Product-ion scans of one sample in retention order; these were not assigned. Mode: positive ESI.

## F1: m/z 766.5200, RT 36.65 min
184.039 27; 583.511 2; 623.557 8; 624.569 12; 625.577 100; 707.497 6

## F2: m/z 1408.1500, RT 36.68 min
685.852 2; 686.690 3; 703.021 2; 703.663 55; 704.643 100; 705.660 49; 706.665 2; 717.667 2; 718.713 3; 719.626 4; 790.964 1; 808.919 1; 886.634 26; 887.711 67; 888.692 53; 889.731 2; 1349.336 1; 1390.238 1

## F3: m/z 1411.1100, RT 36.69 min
686.675 2; 687.649 1; 703.596 34; 704.611 61; 705.609 38; 706.570 49; 707.548 84; 708.565 48; 717.683 1; 718.705 5; 719.732 2; 720.632 7; 721.543 9; 722.631 6; 790.776 1; 792.756 2; 809.865 1; 831.421 2; 832.584 1; 887.724 2; 888.764 3; 889.642 42; 890.627 100; 891.613 73; 892.574 2; 1352.203 2; 1393.122 2

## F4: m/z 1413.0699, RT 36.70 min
704.656 2; 705.646 3; 706.579 100; 707.579 98; 708.616 4; 709.625 2; 720.575 13; 721.604 14; 792.789 2; 889.624 5; 890.647 9; 891.718 4; 892.708 5; 893.712 1; 1353.997 6

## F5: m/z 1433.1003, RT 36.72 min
685.644 1; 703.613 65; 717.576 4; 730.546 85; 731.276 3; 744.596 8; 833.790 1; 854.686 1; 886.751 2; 913.645 100; 914.698 2; 1374.067 2

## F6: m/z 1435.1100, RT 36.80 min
685.531 2; 703.571 58; 704.605 6; 705.589 2; 717.576 3; 728.570 1; 729.616 2; 730.547 4; 731.612 6; 732.559 71; 733.384 1; 746.600 6; 835.769 1; 856.673 1; 886.658 2; 913.672 4; 914.738 11; 915.637 100; 916.542 2; 1376.221 1

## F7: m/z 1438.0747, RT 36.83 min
703.678 2; 704.675 4; 706.534 92; 707.580 7; 708.589 3; 720.585 15; 730.613 4; 731.599 7; 732.578 100; 733.596 7; 734.529 6; 735.638 3; 746.572 15; 791.628 2; 817.713 2; 856.687 1; 889.636 6; 915.643 6; 916.717 5; 917.718 7; 918.681 6; 1379.027 7

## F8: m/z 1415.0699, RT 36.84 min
706.558 39; 707.592 84; 708.574 100; 709.574 34; 712.701 1; 720.659 5; 721.695 15; 722.680 16; 723.515 8; 793.727 1; 832.532 1; 889.689 2; 890.800 5; 891.741 6; 892.731 3; 895.709 2; 1356.122 6

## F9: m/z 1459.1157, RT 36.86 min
685.618 1; 703.609 51; 707.594 1; 717.721 3; 752.662 1; 753.577 1; 756.592 85; 757.594 1; 770.629 10; 859.697 2; 886.748 1; 939.661 100; 940.699 1; 1400.072 1; 1441.194 1

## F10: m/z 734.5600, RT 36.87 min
184.012 100; 184.998 27; 186.004 11; 359.291 1; 376.296 3; 716.527 1

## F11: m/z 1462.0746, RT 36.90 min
703.722 2; 704.756 4; 706.548 92; 718.752 2; 720.648 12; 730.663 7; 732.629 7; 744.611 3; 746.592 2; 756.591 100; 757.682 6; 758.633 7; 759.591 3; 770.645 11; 772.566 2; 791.859 1; 841.707 1; 889.613 5; 939.737 6; 940.675 3; 941.783 5; 942.792 6; 1403.207 8

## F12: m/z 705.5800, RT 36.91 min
124.999 1; 184.073 100; 185.077 26; 186.078 13; 237.835 1; 345.853 1; 696.177 1

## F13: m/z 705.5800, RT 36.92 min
184.041 100; 185.021 34; 186.010 16; 687.648 23

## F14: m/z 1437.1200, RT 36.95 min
686.668 2; 703.622 38; 704.608 57; 705.588 41; 706.645 19; 707.682 17; 717.768 2; 718.730 3; 719.606 2; 720.670 2; 730.648 14; 731.622 21; 732.578 42; 733.606 76; 734.591 61; 744.641 4; 745.730 4; 746.663 5; 747.624 12; 748.605 5; 836.888 2; 857.660 2; 914.306 2; 915.650 40; 916.669 100; 917.662 81; 918.668 2; 1378.119 3

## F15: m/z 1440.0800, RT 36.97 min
706.599 56; 707.594 83; 708.607 48; 720.638 8; 721.601 11; 722.674 6; 732.592 54; 733.626 100; 734.599 65; 735.489 3; 736.703 1; 746.690 7; 747.665 14; 748.659 8; 792.773 1; 818.836 1; 889.710 3; 890.690 6; 891.756 5; 915.777 4; 916.738 5; 917.702 5; 918.845 1; 919.730 1; 1381.111 12

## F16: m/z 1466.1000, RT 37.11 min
706.567 4; 707.534 2; 732.579 58; 733.567 100; 734.601 60; 746.583 8; 747.581 14; 748.666 8; 758.592 1; 759.681 3; 760.630 6; 774.500 1; 818.591 1; 915.733 3; 916.665 6; 917.658 4; 1407.067 8

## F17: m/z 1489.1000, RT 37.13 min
705.853 4; 706.682 74; 707.595 53; 708.476 10; 720.670 11; 721.639 7; 732.564 47; 733.582 37; 746.597 4; 747.606 3; 756.650 37; 757.630 39; 770.644 7; 771.623 9; 781.552 7; 782.696 100; 783.650 83; 784.631 6; 786.691 6; 796.658 11; 797.758 13; 889.688 6; 939.637 3; 940.814 5; 965.702 11; 966.791 5; 969.866 5; 1430.148 16

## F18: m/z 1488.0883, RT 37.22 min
704.673 2; 705.839 7; 706.575 81; 707.534 7; 708.485 3; 720.655 12; 721.659 2; 732.616 61; 733.516 3; 746.688 9; 755.695 5; 756.597 74; 770.629 8; 780.594 3; 781.649 9; 782.602 100; 783.678 6; 784.698 8; 785.582 3; 796.662 16; 889.638 4; 915.786 3; 939.707 3; 965.733 6; 966.723 4; 967.850 4; 968.876 3; 1429.163 12

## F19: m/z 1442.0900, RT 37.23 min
125.000 2; 184.073 100; 185.077 22; 186.077 11; 187.081 1; 198.089 2

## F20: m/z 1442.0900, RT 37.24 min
706.609 33; 707.588 83; 708.589 94; 709.557 60; 710.665 27; 720.666 5; 721.636 14; 722.658 13; 723.637 8; 724.687 4; 732.548 25; 733.586 75; 734.570 100; 735.596 93; 736.602 44; 737.521 3; 746.667 4; 747.631 5; 748.663 15; 749.703 13; 750.587 6; 891.806 4; 892.700 6; 917.751 5; 918.796 5; 919.781 4; 1382.169 5; 1383.083 19

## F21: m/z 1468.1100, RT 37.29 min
703.610 36; 704.675 35; 706.665 4; 707.675 3; 732.638 23; 733.602 80; 734.621 100; 735.612 74; 736.688 22; 746.736 3; 747.671 14; 748.666 12; 749.713 9; 750.643 4; 760.683 6; 761.696 6; 762.704 5; 764.593 47; 765.613 53; 778.619 3; 779.727 3; 820.814 3; 917.707 5; 918.735 6; 919.644 3; 947.686 40; 948.701 58; 1409.168 12

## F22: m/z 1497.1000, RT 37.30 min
480.507 1; 524.429 2; 703.626 4; 706.535 10; 707.620 7; 732.565 76; 733.546 74; 746.554 16; 747.558 8; 764.550 90; 765.550 100; 766.239 3; 766.847 2; 778.611 12; 779.646 12; 790.643 6; 791.542 9; 792.376 2; 793.737 2; 794.698 7; 818.748 2; 889.640 2; 915.679 5; 916.652 5; 947.733 4; 948.651 7; 977.655 12; 1438.058 13

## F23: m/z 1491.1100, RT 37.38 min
707.679 1; 732.566 97; 733.568 87; 734.247 4; 746.682 13; 747.567 13; 757.619 3; 758.590 95; 759.582 100; 760.507 3; 772.603 10; 773.592 16; 783.719 1; 784.665 2; 785.686 1; 817.723 2; 818.794 1; 843.818 1; 856.675 1; 882.610 1; 915.677 3; 916.722 5; 941.734 5; 942.631 9; 1432.135 11

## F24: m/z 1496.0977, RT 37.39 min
524.384 1; 706.609 4; 732.588 87; 733.729 1; 746.578 13; 764.569 100; 765.174 3; 778.661 12; 790.636 7; 817.806 1; 849.815 1; 856.586 1; 915.647 9; 947.678 6; 1437.138 6

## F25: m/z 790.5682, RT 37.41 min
184.006 34; 524.295 3; 526.392 1; 591.544 1; 605.566 100; 606.258 3; 649.544 15

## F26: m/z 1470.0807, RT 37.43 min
524.432 2; 703.647 1; 704.627 3; 705.737 3; 706.555 78; 707.497 1; 720.582 11; 732.533 1; 733.613 1; 734.711 3; 735.678 4; 736.666 4; 737.659 2; 738.578 1; 764.566 100; 765.484 6; 766.672 4; 767.680 3; 778.617 13; 791.690 1; 849.751 1; 889.631 6; 947.773 5; 948.752 2; 949.731 5; 950.755 3; 1411.136 5

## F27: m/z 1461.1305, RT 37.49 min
685.708 2; 703.612 53; 717.752 3; 728.555 3; 729.673 7; 732.636 3; 754.674 2; 755.706 3; 758.602 78; 759.417 2; 772.607 7; 843.772 1; 861.774 1; 882.719 1; 886.793 1; 915.740 4; 940.785 2; 941.699 100; 943.028 2; 1402.165 2

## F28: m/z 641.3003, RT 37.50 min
249.246 3; 267.251 70; 340.004 21; 363.240 1; 364.230 1; 419.316 2; 420.255 4; 476.362 2; 527.342 1; 528.311 5; 529.400 2; 583.377 6; 584.367 51; 585.398 25; 622.907 3; 624.246 100; 625.102 1

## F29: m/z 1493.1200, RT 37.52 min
703.673 6; 732.578 37; 733.598 78; 734.589 71; 735.576 30; 746.587 5; 747.729 10; 748.624 8; 749.664 5; 758.643 33; 759.619 75; 760.614 100; 761.598 54; 772.690 6; 773.614 12; 774.643 13; 775.706 6; 790.719 11; 804.697 2; 884.853 2; 916.667 5; 917.717 3; 918.732 3; 942.815 3; 943.749 6; 944.826 4; 973.688 14; 1434.124 11

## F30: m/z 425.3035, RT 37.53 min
149.026 1; 151.050 1; 165.066 3; 175.106 8; 203.108 36; 204.093 4; 205.103 2; 221.111 2; 233.142 6; 243.075 3; 247.142 2; 255.099 1; 257.098 27; 273.189 1; 311.196 2; 313.152 19; 367.279 2; 368.257 4; 369.245 100; 397.295 3; 407.307 5

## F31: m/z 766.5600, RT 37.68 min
184.042 100; 185.021 16; 186.012 5; 481.363 1; 524.456 2; 525.362 4; 526.349 2; 623.590 1; 624.584 2; 625.544 21; 707.539 3; 749.542 1

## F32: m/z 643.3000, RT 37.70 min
249.194 2; 267.236 38; 268.231 15; 269.258 15; 339.974 5; 341.056 5; 341.986 13; 586.524 2; 587.500 2; 624.672 4; 626.227 100

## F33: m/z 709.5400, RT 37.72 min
184.073 100; 185.077 34; 186.077 28; 187.081 4

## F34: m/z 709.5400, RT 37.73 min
184.001 100; 184.991 47; 186.008 35; 186.997 5; 625.419 5; 653.398 4; 691.543 1

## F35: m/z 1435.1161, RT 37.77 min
685.666 3; 702.417 1; 703.592 63; 706.485 1; 717.543 3; 732.556 66; 733.682 1; 746.597 8; 835.683 2; 886.746 1; 915.625 100; 916.666 2

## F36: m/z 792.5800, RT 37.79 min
184.025 100; 184.992 12; 185.991 4; 506.515 2; 507.471 1; 524.337 1; 525.369 3; 526.328 3; 605.567 5; 606.632 8; 607.617 37; 609.580 1; 623.566 5; 651.586 7; 733.519 6; 774.559 2

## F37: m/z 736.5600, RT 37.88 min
125.000 2; 184.073 100; 185.077 41; 186.077 42; 187.081 9; 188.081 1

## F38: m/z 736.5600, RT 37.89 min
184.016 100; 185.018 44; 186.009 48; 186.996 14; 188.033 3; 351.216 1; 482.371 1; 498.428 2; 595.582 9; 677.557 4; 718.640 3; 719.580 1

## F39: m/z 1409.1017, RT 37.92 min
677.639 4; 678.569 100; 679.797 2; 686.783 1; 692.667 11; 702.651 1; 703.604 29; 704.606 36; 705.508 2; 706.566 40; 707.587 30; 717.675 2; 718.751 1; 720.562 4; 721.710 3; 732.584 65; 733.626 4; 746.597 14; 809.714 1; 830.653 1; 861.744 4; 887.908 1; 889.637 39; 890.668 43; 891.546 1; 915.720 9; 916.880 2; 1351.142 8

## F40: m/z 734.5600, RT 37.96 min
184.000 100; 184.998 31; 186.010 12

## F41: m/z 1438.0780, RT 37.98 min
705.699 3; 706.579 89; 707.546 1; 720.652 14; 732.593 100; 733.659 2; 734.636 2; 746.699 13; 747.553 1; 791.803 1; 817.796 1; 889.694 5; 915.678 7; 916.798 1; 917.758 3; 1379.008 5

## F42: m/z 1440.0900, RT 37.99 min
706.565 56; 707.567 99; 708.585 58; 720.599 10; 721.676 11; 722.696 6; 732.599 49; 733.622 100; 734.604 63; 735.799 1; 746.559 9; 747.616 17; 748.590 7; 792.733 2; 817.771 1; 818.716 2; 830.709 1; 889.736 3; 890.720 6; 891.686 4; 915.744 2; 916.867 5; 917.762 5; 1381.204 12

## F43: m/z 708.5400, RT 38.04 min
124.999 2; 184.073 100; 185.077 27; 186.078 11

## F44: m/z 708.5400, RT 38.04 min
184.018 100; 185.021 32; 186.024 14; 652.441 1

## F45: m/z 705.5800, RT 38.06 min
184.034 100; 185.013 23; 185.974 7; 186.781 1; 447.775 1; 621.506 1; 649.438 1; 687.623 14

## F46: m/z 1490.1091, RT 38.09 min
706.621 2; 707.768 2; 708.618 1; 732.607 84; 733.640 1; 746.609 13; 758.613 100; 772.616 15; 782.667 1; 783.641 3; 784.621 1; 817.669 1; 843.603 2; 915.660 5; 941.707 5; 1431.244 7

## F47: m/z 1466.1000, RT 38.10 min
706.670 3; 707.651 4; 708.681 2; 732.593 54; 733.582 100; 734.589 60; 735.361 1; 746.592 7; 747.684 14; 748.688 9; 758.630 4; 759.685 4; 760.674 3; 818.754 2; 915.701 2; 916.751 5; 917.636 5; 1407.086 5

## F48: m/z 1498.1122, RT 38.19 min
716.582 3; 717.701 5; 732.585 40; 733.572 58; 734.577 5; 740.738 3; 741.674 4; 746.627 8; 747.604 12; 758.511 2; 759.642 2; 764.609 1; 765.600 4; 766.615 100; 767.632 95; 768.636 1; 780.677 11; 781.659 15; 782.661 4; 783.644 2; 792.596 2; 793.723 4; 818.730 2; 915.681 6; 916.743 7; 949.706 3; 950.812 2; 1440.219 10

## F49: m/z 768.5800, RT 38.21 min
184.015 100; 185.000 25; 186.003 8; 625.603 2; 626.548 2; 627.570 17; 709.521 2; 750.518 1; 751.561 2

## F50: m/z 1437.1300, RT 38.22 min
678.648 17; 679.616 10; 702.605 2; 703.604 25; 704.724 86; 705.621 63; 706.767 3; 718.634 8; 719.715 8; 730.693 4; 732.515 78; 733.655 100; 734.717 40; 746.678 14; 747.726 12; 748.614 2; 758.616 7; 759.583 9; 772.716 2; 828.755 3; 857.765 2; 887.699 3; 888.585 2; 915.704 43; 916.658 75; 917.703 73; 942.777 4; 1378.087 8

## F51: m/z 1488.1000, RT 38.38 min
704.647 2; 705.647 5; 706.582 82; 707.435 2; 720.573 11; 730.659 3; 732.564 3; 756.573 5; 758.688 3; 782.614 100; 783.616 8; 784.580 3; 796.634 14; 867.830 2; 889.662 4; 965.686 10; 966.699 6; 967.758 2; 968.747 1; 1429.124 6

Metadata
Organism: Homo sapiens
MS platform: LTQ Orbitrap Velos
Study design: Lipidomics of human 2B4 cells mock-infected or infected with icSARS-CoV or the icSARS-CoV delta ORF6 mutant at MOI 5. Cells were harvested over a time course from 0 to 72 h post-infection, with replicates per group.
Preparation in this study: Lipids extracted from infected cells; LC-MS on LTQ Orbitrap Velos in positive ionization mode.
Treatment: mock infection
Strain: 2B4
Method: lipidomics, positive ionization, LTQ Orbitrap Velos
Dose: MOI 5
Material: cells
Time: 48 h post-infection
Project: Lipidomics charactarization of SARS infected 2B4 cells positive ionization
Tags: proteomics
